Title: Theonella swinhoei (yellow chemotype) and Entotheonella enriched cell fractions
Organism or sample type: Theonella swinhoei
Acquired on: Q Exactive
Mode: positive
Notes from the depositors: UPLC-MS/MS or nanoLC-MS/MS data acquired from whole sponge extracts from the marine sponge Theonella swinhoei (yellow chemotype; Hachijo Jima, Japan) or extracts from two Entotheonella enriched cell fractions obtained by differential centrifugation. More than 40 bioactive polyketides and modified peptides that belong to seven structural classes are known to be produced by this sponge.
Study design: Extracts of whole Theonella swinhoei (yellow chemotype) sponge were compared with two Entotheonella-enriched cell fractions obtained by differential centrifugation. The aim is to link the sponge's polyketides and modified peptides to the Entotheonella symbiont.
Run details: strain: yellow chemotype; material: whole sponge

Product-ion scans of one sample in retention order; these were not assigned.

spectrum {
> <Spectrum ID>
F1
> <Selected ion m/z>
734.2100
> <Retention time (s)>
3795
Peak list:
[157.1223,21%]
[159.1379,6%]
[167.0335,4%]
[174.9921,8%]
[175.1329,54%]
[176.1362,5%]
[184.0733,100%]
[185.0770,5%]
[227.2003,20%]
[233.1745,27%]
[255.2320,6%]
[291.2155,5%]
[351.3003,4%]
[367.1088,7%]
[423.1713,9%]
[424.1759,7%]
[447.2922,4%]
[493.2498,6%]
[494.2558,5%]
[549.3123,14%]
[550.3162,17%]
[551.3192,4%]
[563.3787,5%]
[621.4156,6%]
[675.4525,13%]
[676.4571,18%]
[677.4586,7%]
[679.4582,8%]
}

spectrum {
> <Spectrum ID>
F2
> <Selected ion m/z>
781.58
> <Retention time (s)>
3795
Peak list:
[167.0339,11%]
[173.1175,7%]
[175.1329,95%]
[176.1364,11%]
[184.0732,8%]
[215.1635,6%]
[225.0421,6%]
[227.2002,27%]
[233.1745,55%]
[234.1778,7%]
[251.1853,8%]
[255.2321,17%]
[285.0091,8%]
[291.2159,9%]
[299.0610,12%]
[301.1406,12%]
[309.2258,7%]
[359.0293,6%]
[367.2692,10%]
[393.2972,100%]
[413.2655,52%]
[425.3116,5%]
[447.2923,5%]
[505.3328,6%]
[563.3770,6%]
[621.4172,8%]
[679.4642,10%]
[737.5013,6%]
}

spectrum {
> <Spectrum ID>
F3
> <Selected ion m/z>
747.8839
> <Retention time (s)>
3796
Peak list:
[157.1223,17%]
[159.1379,5%]
[175.1329,48%]
[176.1362,6%]
[184.0733,100%]
[185.0772,8%]
[227.1999,4%]
[233.1745,23%]
[234.1779,4%]
[283.2625,4%]
[291.2150,5%]
[367.1084,5%]
[413.2658,4%]
[423.1715,12%]
[424.1742,4%]
[447.2926,4%]
[493.2494,8%]
[505.3330,4%]
[549.3129,42%]
[550.3160,16%]
[619.3917,7%]
[620.3951,4%]
[621.4138,4%]
[675.4531,77%]
[676.4565,41%]
[677.4570,7%]
[679.4598,4%]
[737.5034,4%]
}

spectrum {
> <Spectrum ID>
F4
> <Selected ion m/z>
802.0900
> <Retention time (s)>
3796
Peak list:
[167.0338,21%]
[168.0374,6%]
[171.0050,4%]
[175.1329,10%]
[184.0733,49%]
[189.0154,3%]
[191.1427,4%]
[233.1756,5%]
[301.1408,25%]
[413.2658,100%]
[414.2676,11%]
[631.3333,4%]
}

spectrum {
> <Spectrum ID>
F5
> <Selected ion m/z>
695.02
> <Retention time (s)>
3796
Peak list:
[149.0233,52%]
[157.0861,18%]
[157.1222,39%]
[159.1380,10%]
[167.0340,6%]
[171.1382,5%]
[173.1172,5%]
[175.1329,100%]
[176.1363,11%]
[184.0733,5%]
[227.2004,13%]
[233.1746,47%]
[251.1853,9%]
[268.0991,6%]
[278.2838,7%]
[291.2157,11%]
[296.2950,9%]
[299.0614,5%]
[309.2274,7%]
[367.2677,9%]
[389.2506,8%]
[413.2658,7%]
[447.2924,10%]
[505.3347,10%]
[563.3750,9%]
[621.4189,11%]
[679.4598,8%]
[692.6163,22%]
}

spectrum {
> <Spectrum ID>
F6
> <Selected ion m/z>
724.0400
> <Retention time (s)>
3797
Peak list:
[157.1223,43%]
[159.1382,10%]
[173.1175,6%]
[175.1328,100%]
[176.1358,10%]
[184.0734,19%]
[199.1686,10%]
[227.2011,12%]
[233.1746,39%]
[291.2142,10%]
[299.0608,6%]
[327.0777,22%]
[389.2501,12%]
[447.2921,15%]
[453.2186,40%]
[454.2208,15%]
[495.2661,29%]
[496.2688,11%]
[505.3347,15%]
[551.3314,10%]
[563.3793,19%]
[579.3598,49%]
[580.3624,28%]
[621.4172,15%]
[679.4573,15%]
[680.4602,6%]
[705.4988,30%]
[706.5043,20%]
}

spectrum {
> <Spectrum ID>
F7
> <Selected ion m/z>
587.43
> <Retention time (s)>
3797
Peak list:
[123.1171,7%]
[137.1327,2%]
[149.0234,5%]
[157.1222,19%]
[159.1376,3%]
[175.1329,39%]
[176.1358,4%]
[227.2004,7%]
[228.2042,8%]
[233.1742,14%]
[239.2364,6%]
[257.2471,5%]
[291.2162,4%]
[301.1412,3%]
[311.2580,5%]
[312.2617,2%]
[313.2733,100%]
[314.2768,27%]
[315.2796,4%]
[327.2888,4%]
[389.2491,3%]
[413.2664,13%]
[505.3356,8%]
[551.5000,18%]
[552.5053,9%]
[563.3707,6%]
}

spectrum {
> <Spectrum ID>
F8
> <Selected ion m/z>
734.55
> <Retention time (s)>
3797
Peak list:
[157.1223,25%]
[159.1379,5%]
[167.0339,6%]
[174.9921,15%]
[175.1329,65%]
[176.1362,8%]
[184.0733,100%]
[185.0769,4%]
[225.0421,5%]
[227.2004,23%]
[233.1745,26%]
[250.9998,6%]
[251.1842,5%]
[255.2318,7%]
[291.2162,7%]
[299.0613,6%]
[309.2263,5%]
[367.1090,4%]
[423.1714,6%]
[424.1732,6%]
[549.3159,6%]
[550.3157,14%]
[551.3220,6%]
[563.3784,5%]
[621.4124,6%]
[676.4562,16%]
[677.4585,7%]
[679.4577,5%]
}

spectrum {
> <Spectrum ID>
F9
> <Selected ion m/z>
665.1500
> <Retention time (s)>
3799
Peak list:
[149.0233,5%]
[157.1223,19%]
[175.1329,39%]
[176.1363,4%]
[227.2000,10%]
[233.1741,15%]
[234.1786,3%]
[278.2836,4%]
[291.2161,3%]
[309.2268,3%]
[311.2930,4%]
[327.0768,3%]
[359.0281,12%]
[367.2691,3%]
[383.1393,9%]
[439.2031,45%]
[440.2067,17%]
[441.2092,3%]
[495.2655,100%]
[496.2689,46%]
[497.2745,11%]
[505.3326,3%]
[551.3292,16%]
[552.3281,9%]
[563.3759,4%]
[607.3916,3%]
}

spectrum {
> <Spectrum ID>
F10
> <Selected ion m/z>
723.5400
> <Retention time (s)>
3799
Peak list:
[157.1223,38%]
[159.1380,9%]
[175.1328,100%]
[176.1360,8%]
[184.0733,22%]
[199.1695,10%]
[227.2004,12%]
[233.1745,42%]
[234.1776,7%]
[291.2166,9%]
[299.0610,11%]
[327.0774,34%]
[367.2675,7%]
[389.2498,8%]
[447.2920,9%]
[453.2187,52%]
[454.2206,19%]
[495.2650,24%]
[551.3264,9%]
[563.3758,8%]
[579.3598,65%]
[580.3643,30%]
[581.3626,11%]
[621.4167,8%]
[679.4597,9%]
[705.5009,39%]
[706.5045,29%]
[707.5077,8%]
}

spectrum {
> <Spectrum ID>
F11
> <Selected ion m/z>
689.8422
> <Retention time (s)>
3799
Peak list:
[149.0233,35%]
[157.1223,38%]
[159.1377,10%]
[175.1329,100%]
[176.1366,13%]
[227.2007,31%]
[233.1746,46%]
[234.1777,7%]
[251.1845,7%]
[291.2155,11%]
[301.1403,8%]
[313.2735,48%]
[314.2773,14%]
[325.2860,16%]
[327.0779,11%]
[335.2700,10%]
[341.3046,44%]
[342.3079,15%]
[353.3162,52%]
[354.3179,8%]
[363.3011,9%]
[413.2660,8%]
[447.2922,9%]
[505.3330,8%]
[563.3768,9%]
[621.4152,9%]
[671.6461,12%]
[679.4555,10%]
}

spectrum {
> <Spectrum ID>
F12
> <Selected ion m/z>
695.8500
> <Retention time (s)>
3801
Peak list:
[149.0233,51%]
[150.0268,6%]
[157.0862,19%]
[157.1222,40%]
[159.1379,11%]
[167.0337,7%]
[171.1375,6%]
[175.1329,100%]
[176.1362,12%]
[219.1736,7%]
[227.2005,9%]
[233.1746,52%]
[234.1774,6%]
[268.0987,6%]
[278.2839,9%]
[291.2151,10%]
[296.2952,9%]
[309.2255,6%]
[367.2689,6%]
[389.2506,13%]
[413.2659,8%]
[447.2913,17%]
[505.3363,15%]
[563.3760,17%]
[621.4190,14%]
[679.4583,16%]
[693.5704,25%]
[693.6124,24%]
}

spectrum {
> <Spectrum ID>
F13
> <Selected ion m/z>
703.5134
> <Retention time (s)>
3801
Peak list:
[149.0234,21%]
[157.1223,26%]
[158.1258,2%]
[159.1378,6%]
[175.1329,73%]
[176.1362,8%]
[227.1995,7%]
[233.1748,29%]
[251.1853,5%]
[285.0083,5%]
[291.2167,4%]
[299.0606,5%]
[309.2264,2%]
[312.3260,36%]
[313.3277,10%]
[327.0778,78%]
[355.0686,5%]
[359.0273,2%]
[367.2694,4%]
[389.2480,5%]
[447.2927,8%]
[453.2185,100%]
[505.3352,13%]
[563.3786,8%]
[579.3595,70%]
[621.4155,11%]
[679.4622,12%]
[680.4647,3%]
}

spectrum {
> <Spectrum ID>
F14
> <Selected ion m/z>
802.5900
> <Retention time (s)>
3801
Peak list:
[167.0339,7%]
[168.0372,3%]
[171.0051,3%]
[175.1329,7%]
[184.0733,31%]
[189.0153,4%]
[191.1426,3%]
[233.1738,2%]
[301.1407,25%]
[302.1442,4%]
[413.2658,100%]
[414.2693,17%]
}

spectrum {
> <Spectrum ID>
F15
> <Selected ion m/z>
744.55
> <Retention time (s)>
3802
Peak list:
[157.1225,36%]
[159.1378,8%]
[167.0558,12%]
[175.1329,80%]
[176.1366,8%]
[184.0733,100%]
[225.0423,12%]
[227.2003,9%]
[233.1746,34%]
[234.1779,6%]
[239.0944,9%]
[285.0085,19%]
[291.2163,9%]
[299.0614,43%]
[300.0631,22%]
[301.0594,15%]
[344.9763,7%]
[355.0689,11%]
[359.0279,18%]
[360.0296,12%]
[361.0261,12%]
[413.2643,9%]
[447.2919,6%]
[505.3334,7%]
[621.4196,7%]
[679.4616,6%]
[689.4639,7%]
[737.4989,6%]
}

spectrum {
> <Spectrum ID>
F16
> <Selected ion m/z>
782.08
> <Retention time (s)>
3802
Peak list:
[167.0336,6%]
[175.1329,41%]
[176.1362,3%]
[184.0735,3%]
[215.1636,2%]
[227.2006,13%]
[228.2037,2%]
[233.1746,18%]
[255.2319,9%]
[281.1717,3%]
[285.0095,3%]
[291.2160,4%]
[299.0608,5%]
[301.1409,12%]
[309.2263,2%]
[359.0269,4%]
[367.2688,3%]
[389.2506,3%]
[393.2973,100%]
[394.3014,10%]
[413.2658,44%]
[414.2685,6%]
[447.2922,4%]
[505.3339,4%]
[563.3771,4%]
[621.4216,5%]
[679.4588,4%]
[737.4995,4%]
}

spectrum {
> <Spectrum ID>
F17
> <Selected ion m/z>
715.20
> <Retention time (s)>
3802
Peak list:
[149.0233,25%]
[157.1222,37%]
[158.1257,3%]
[159.1380,11%]
[173.1174,3%]
[175.1330,100%]
[176.1363,9%]
[187.0756,5%]
[223.0626,3%]
[225.0426,6%]
[225.0914,11%]
[227.2002,26%]
[233.1745,46%]
[234.1780,3%]
[251.1060,6%]
[251.1857,3%]
[285.0094,3%]
[291.2164,10%]
[299.0609,6%]
[309.2270,6%]
[355.0686,3%]
[367.2686,3%]
[389.2501,3%]
[447.2928,7%]
[505.3353,3%]
[563.3784,7%]
[621.4171,7%]
[679.4595,8%]
}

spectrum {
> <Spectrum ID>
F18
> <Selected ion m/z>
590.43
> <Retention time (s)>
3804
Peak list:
[173.1180,4%]
[173.1325,7%]
[174.0722,6%]
[175.1329,100%]
[176.1363,12%]
[177.1638,14%]
[227.2005,7%]
[233.1748,39%]
[234.1784,7%]
[247.2051,3%]
[251.1854,9%]
[273.2569,6%]
[285.0096,5%]
[291.2166,7%]
[299.0613,5%]
[301.1411,11%]
[309.2268,8%]
[313.2732,5%]
[314.2757,6%]
[315.2800,3%]
[321.1689,6%]
[362.1443,3%]
[367.2684,7%]
[389.2506,3%]
[413.2657,47%]
[414.2683,16%]
[447.2918,5%]
[563.3763,7%]
}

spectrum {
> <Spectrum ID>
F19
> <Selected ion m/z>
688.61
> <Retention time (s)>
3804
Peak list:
[149.0234,60%]
[150.0270,7%]
[157.1223,33%]
[159.1377,10%]
[167.0339,6%]
[175.1329,84%]
[176.1364,7%]
[233.1748,36%]
[234.1775,5%]
[239.2364,11%]
[251.1850,5%]
[267.2670,5%]
[291.2158,9%]
[313.2735,99%]
[314.2762,23%]
[325.2845,8%]
[341.3047,100%]
[342.3081,23%]
[353.3162,27%]
[354.3178,5%]
[505.3338,5%]
[579.5320,8%]
[621.4161,5%]
[626.5863,7%]
[643.6161,9%]
[644.6168,5%]
[671.6451,22%]
[672.6451,12%]
}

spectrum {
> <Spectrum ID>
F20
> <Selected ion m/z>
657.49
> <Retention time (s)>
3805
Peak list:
[145.1012,12%]
[149.0234,9%]
[157.1011,9%]
[157.1223,47%]
[159.1167,8%]
[159.1379,9%]
[169.1012,9%]
[171.1169,9%]
[173.1171,7%]
[173.1327,10%]
[175.1329,100%]
[176.1361,13%]
[181.1003,7%]
[185.1326,9%]
[211.1479,7%]
[213.1638,7%]
[227.1785,8%]
[227.2003,17%]
[233.1742,41%]
[251.1836,8%]
[291.2165,10%]
[293.2252,9%]
[311.2356,7%]
[389.2510,10%]
[447.2912,9%]
[505.3328,12%]
[563.3754,8%]
[621.4172,11%]
}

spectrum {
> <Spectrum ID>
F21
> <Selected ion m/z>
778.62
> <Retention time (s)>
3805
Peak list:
[167.0339,97%]
[168.0371,9%]
[175.1329,100%]
[176.1361,9%]
[184.0733,43%]
[225.0430,15%]
[227.2007,65%]
[233.1745,46%]
[234.1776,4%]
[241.1800,20%]
[255.2314,24%]
[259.1911,14%]
[285.0096,11%]
[291.2155,12%]
[299.0611,23%]
[300.0617,7%]
[355.0692,14%]
[359.0274,14%]
[367.2676,8%]
[389.2500,12%]
[447.2904,14%]
[505.3347,11%]
[563.3755,11%]
[621.4186,15%]
[622.4208,4%]
[679.4547,16%]
[737.5024,17%]
[738.5032,7%]
}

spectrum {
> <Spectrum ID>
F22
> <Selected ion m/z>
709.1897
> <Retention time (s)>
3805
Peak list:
[149.0232,11%]
[157.1223,38%]
[158.1258,5%]
[159.1379,10%]
[173.1175,5%]
[175.1329,100%]
[176.1365,12%]
[184.0731,7%]
[199.1691,5%]
[216.1383,5%]
[227.2004,48%]
[228.2034,10%]
[233.1744,46%]
[234.1777,7%]
[251.1842,6%]
[278.2839,6%]
[291.2162,9%]
[296.2933,4%]
[309.2272,5%]
[327.0768,8%]
[328.0811,4%]
[349.2579,4%]
[367.2690,5%]
[453.2191,4%]
[454.2225,6%]
[472.3976,4%]
[581.3677,5%]
[599.4600,7%]
}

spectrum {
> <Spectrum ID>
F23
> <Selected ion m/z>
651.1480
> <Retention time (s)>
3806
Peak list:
[137.1068,4%]
[145.1010,11%]
[149.0234,10%]
[157.1224,39%]
[159.1168,10%]
[159.1378,11%]
[173.1324,5%]
[175.1329,100%]
[176.1362,12%]
[227.1997,13%]
[233.1745,51%]
[234.1777,5%]
[257.2260,15%]
[258.2302,15%]
[263.2361,4%]
[264.2686,4%]
[274.2529,23%]
[275.2565,11%]
[278.2833,4%]
[280.2628,12%]
[291.2162,14%]
[309.2266,4%]
[313.2727,12%]
[341.3039,10%]
[354.3735,4%]
[367.2685,4%]
[634.6115,23%]
[635.6160,10%]
}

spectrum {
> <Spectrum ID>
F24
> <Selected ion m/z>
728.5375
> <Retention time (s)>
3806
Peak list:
[157.1223,35%]
[159.1380,9%]
[167.0339,21%]
[173.1175,6%]
[175.1329,100%]
[176.1363,10%]
[184.0733,13%]
[225.0428,11%]
[233.1747,47%]
[234.1780,7%]
[285.0088,11%]
[291.2168,9%]
[299.0614,16%]
[300.0616,5%]
[340.3578,10%]
[349.2577,5%]
[355.0697,10%]
[359.0284,13%]
[367.2673,7%]
[389.2505,7%]
[447.2923,9%]
[505.3372,8%]
[549.3124,16%]
[563.3746,9%]
[619.3954,6%]
[621.4167,10%]
[675.4539,13%]
[679.4573,11%]
}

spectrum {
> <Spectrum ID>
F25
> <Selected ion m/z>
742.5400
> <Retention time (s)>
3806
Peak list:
[157.1223,37%]
[159.1378,9%]
[167.0554,10%]
[175.1328,100%]
[176.1363,8%]
[184.0733,32%]
[225.0428,14%]
[227.2003,11%]
[233.1746,40%]
[239.0950,12%]
[285.0091,16%]
[291.2169,9%]
[296.2942,8%]
[299.0613,55%]
[300.0618,16%]
[301.0599,10%]
[344.9754,12%]
[355.0690,11%]
[359.0278,27%]
[360.0291,9%]
[389.2522,8%]
[413.2659,23%]
[447.2914,9%]
[505.3354,10%]
[563.3785,9%]
[621.4183,11%]
[679.4600,9%]
[737.5013,11%]
}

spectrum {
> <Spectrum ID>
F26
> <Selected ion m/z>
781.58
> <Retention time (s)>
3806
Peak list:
[167.0339,8%]
[175.1329,46%]
[176.1359,4%]
[184.0733,5%]
[225.0425,4%]
[227.2006,17%]
[228.2036,4%]
[233.1746,21%]
[251.1850,3%]
[255.2312,9%]
[281.1719,3%]
[285.0079,4%]
[291.2161,4%]
[299.0620,5%]
[301.1407,10%]
[309.2261,3%]
[355.0681,3%]
[359.0273,4%]
[367.2682,4%]
[389.2497,5%]
[393.2971,100%]
[413.2659,46%]
[447.2919,6%]
[505.3340,5%]
[563.3748,5%]
[621.4193,5%]
[679.4589,3%]
[737.5076,6%]
}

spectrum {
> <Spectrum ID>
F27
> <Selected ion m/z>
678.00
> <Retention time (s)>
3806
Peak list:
[149.0232,8%]
[157.1224,28%]
[159.1380,5%]
[173.1172,4%]
[175.1329,69%]
[176.1364,8%]
[227.2003,5%]
[233.1745,32%]
[234.1770,4%]
[247.2055,4%]
[251.1854,4%]
[255.2314,2%]
[278.2845,9%]
[291.2159,4%]
[309.2265,4%]
[314.3057,2%]
[367.2691,2%]
[389.2504,4%]
[425.3093,2%]
[438.3938,4%]
[439.2025,16%]
[447.2923,7%]
[495.2658,100%]
[505.3349,6%]
[551.3287,58%]
[563.3769,5%]
[607.3927,11%]
[621.4225,8%]
}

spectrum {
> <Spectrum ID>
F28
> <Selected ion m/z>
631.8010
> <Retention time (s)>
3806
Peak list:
[133.0859,9%]
[145.1011,5%]
[149.0234,42%]
[157.1223,44%]
[159.1380,10%]
[167.0341,5%]
[173.1172,5%]
[173.1327,5%]
[175.1329,100%]
[176.1364,9%]
[227.2004,7%]
[228.2037,5%]
[233.1746,45%]
[234.1777,6%]
[251.1848,6%]
[257.2259,7%]
[274.2527,5%]
[280.2634,10%]
[291.2176,8%]
[309.2278,6%]
[367.2681,5%]
[378.3736,5%]
[389.2515,6%]
[413.2653,12%]
[447.2927,9%]
[505.3330,8%]
[563.3752,8%]
[621.4199,10%]
}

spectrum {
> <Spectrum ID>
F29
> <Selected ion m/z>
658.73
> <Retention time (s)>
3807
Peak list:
[143.0856,6%]
[145.1012,11%]
[149.0234,8%]
[157.1025,7%]
[157.1223,37%]
[159.1167,11%]
[169.1012,7%]
[171.1169,11%]
[173.1326,9%]
[175.1329,100%]
[176.1359,8%]
[183.1167,7%]
[185.1323,10%]
[201.1637,9%]
[211.1480,9%]
[213.1638,7%]
[227.1790,7%]
[227.2006,13%]
[233.1746,38%]
[251.1832,7%]
[291.2157,9%]
[293.2255,10%]
[367.2682,6%]
[389.2520,8%]
[447.2934,14%]
[505.3342,15%]
[563.3750,14%]
[621.4192,11%]
}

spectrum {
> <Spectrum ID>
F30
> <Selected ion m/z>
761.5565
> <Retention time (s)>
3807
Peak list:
[157.1224,23%]
[175.1329,69%]
[184.0733,100%]
[223.0631,10%]
[225.0426,23%]
[227.2004,29%]
[233.1748,34%]
[255.2318,12%]
[285.0092,38%]
[286.0098,13%]
[287.0068,10%]
[291.2157,9%]
[299.0614,50%]
[300.0618,17%]
[301.0592,13%]
[355.0696,26%]
[356.0704,12%]
[357.0681,12%]
[359.0281,26%]
[360.0286,13%]
[361.0258,11%]
[393.2974,32%]
[505.3338,9%]
[563.3814,9%]
[621.4180,9%]
[679.4600,12%]
[689.4686,13%]
[737.5016,11%]
}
